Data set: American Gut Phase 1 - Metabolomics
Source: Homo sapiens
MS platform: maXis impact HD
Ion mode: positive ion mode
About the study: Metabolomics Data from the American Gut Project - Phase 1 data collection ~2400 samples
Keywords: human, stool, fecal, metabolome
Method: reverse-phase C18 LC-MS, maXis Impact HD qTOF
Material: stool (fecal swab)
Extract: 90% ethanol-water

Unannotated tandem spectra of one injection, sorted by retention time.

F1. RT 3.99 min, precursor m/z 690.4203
89.0577|22  119.0834|13  135.0692|9  140.0057|12
166.0814|11  196.1246|11  203.1412|12  213.1543|10
215.1283|100  225.1424|12  240.9578|9  259.1544|20
277.3298|17  285.1634|14  347.2162|14  367.8793|16
383.1233|12  451.6622|12  461.9305|11  477.2934|11
487.2698|10  527.7062|11  541.3105|14  593.0245|12
594.9102|10  662.7389|12  673.3857|19  688.9014|11

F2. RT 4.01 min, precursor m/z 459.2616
89.0562|39  125.0235|41  133.0840|100  149.1360|62
156.0970|39  161.0980|52  183.0782|49  184.9388|44
190.9054|38  191.1263|43  208.0945|38  209.0858|46
215.1412|41  241.0886|43  242.9889|52  255.2154|46
263.1020|77  265.1576|44  285.1495|41  339.1137|67
377.8580|80  398.0812|44  401.1601|41  402.2173|46
403.2057|52  408.9521|52  415.2654|41  444.3051|75

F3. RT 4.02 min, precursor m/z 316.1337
81.0662|12  84.0431|31  99.9856|15  110.0509|17
122.0968|14  123.0421|14  133.0605|16  134.0544|13
135.0584|10  149.0349|10  149.0676|18  164.0848|15
197.1321|20  210.0407|11  212.2132|18  229.1297|29
237.1537|9  250.9258|10  252.1904|11  257.1263|20
267.1447|16  271.1350|12  273.8601|8  276.1131|12
280.0563|14  299.1445|10  316.1342|100

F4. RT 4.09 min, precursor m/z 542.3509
109.0970|6  121.0665|7  133.0842|20  155.1028|7
161.0919|5  177.1073|7  199.1331|100  200.1325|8
201.1256|6  204.0876|5  229.1382|8  271.1680|8
318.1606|5  321.0034|5  331.2095|6  331.8522|5
342.2007|6  343.7066|6  397.1969|7  410.0756|6
411.1562|6  414.0256|7  417.2599|5  449.2850|5
457.2899|8  480.2760|6  507.3297|22  542.3569|73

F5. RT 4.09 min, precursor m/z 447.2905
89.0617|3  116.0721|3  125.0910|3  133.0871|4
142.9386|3  145.0995|6  149.0229|4  161.1330|4
163.0552|4  189.1100|3  193.0494|4  207.1165|4
211.1396|3  215.1271|7  231.1687|3  255.1605|6
271.2053|6  295.1001|4  301.1602|3  361.2038|5
421.0678|3  427.2386|3  427.7477|3  428.3151|62
429.3230|21  430.3374|14  445.3011|5  447.2913|100

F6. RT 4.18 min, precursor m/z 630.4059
89.0559|10  102.0654|7  139.0790|8  149.0560|5
151.1112|7  156.1070|5  199.1319|100  213.0471|8
213.1030|5  216.0937|6  231.1227|7  254.1396|6
287.1810|7  292.8793|9  293.1371|7  322.0479|11
422.1033|7  425.2274|5  435.2028|6  443.1136|7
450.9782|5  461.2650|6  517.4084|7  557.1733|8
595.3735|7  618.3401|8  628.2932|6  630.4104|52

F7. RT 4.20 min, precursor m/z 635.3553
96.0886|5  121.1003|6  179.1204|8  194.1374|5
199.1369|18  200.1124|6  200.1395|10  239.1434|7
268.0917|5  270.9963|6  284.0759|6  307.9421|5
320.1914|7  328.9979|6  346.1098|5  353.0650|8
353.1070|6  370.0943|6  417.2411|6  443.1860|5
453.0034|5  470.3192|7  489.0723|5  504.2622|7
540.5323|6  593.4279|6  633.2717|8  635.3616|100

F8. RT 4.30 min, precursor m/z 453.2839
107.0848|4  187.1347|4  195.1294|4  209.1112|4
212.9317|4  213.0036|4  213.1633|6  217.1444|5
221.1554|4  221.8682|4  231.0718|5  273.1242|6
283.0211|4  307.1384|4  316.2064|5  341.2277|5
350.1126|4  376.2520|7  387.1410|4  387.2469|6
393.2581|5  395.1631|5  407.2478|5  428.4755|6
432.3197|5  437.1956|5  446.1594|5  453.2809|100

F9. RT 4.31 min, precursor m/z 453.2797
81.0298|4  89.0569|6  90.8701|5  90.9784|5
98.1038|4  129.1387|6  133.0993|8  134.0823|6
145.0889|4  146.9707|6  169.1131|8  171.0103|4
177.0199|5  189.1652|7  274.1072|5  275.1147|5
279.0499|6  309.2890|7  314.1576|4  319.2556|5
322.3621|4  322.8199|4  375.2357|7  408.1228|5
436.2504|4  443.7280|5  450.3113|5  453.2799|100

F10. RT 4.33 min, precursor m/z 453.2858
115.0636|6  133.0844|9  173.0798|7  177.1146|6
181.0977|7  206.1000|6  213.1691|7  224.8646|6
233.0951|6  236.9226|7  255.2147|7  259.0780|8
268.0995|6  269.1159|9  319.1650|8  341.1124|8
349.1615|6  351.2514|18  354.2974|6  393.9064|6
402.6946|6  413.6555|7  418.2532|7  437.3033|9
442.2359|8  451.0569|7  451.2765|8  453.2805|100

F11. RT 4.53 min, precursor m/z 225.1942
100.1118|9  100.9910|6  117.9838|7  136.9746|7
137.9704|5  148.0513|6  150.1420|9  170.0954|10
195.9646|5  197.1378|6  200.9730|8  210.1238|6
218.9638|7  220.9258|8  225.1952|100

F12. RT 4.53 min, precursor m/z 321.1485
80.9475|7  116.0522|10  131.0832|9  135.0757|7
144.0945|10  175.1511|8  180.0742|10  185.0831|8
189.0659|13  212.0829|11  216.0935|6  229.1412|8
229.1720|9  259.1664|8  275.1773|9  275.2816|6
289.1706|9  294.0514|12  309.8583|8  310.0399|8
310.1711|10  310.2357|8  319.2258|10  321.1442|100
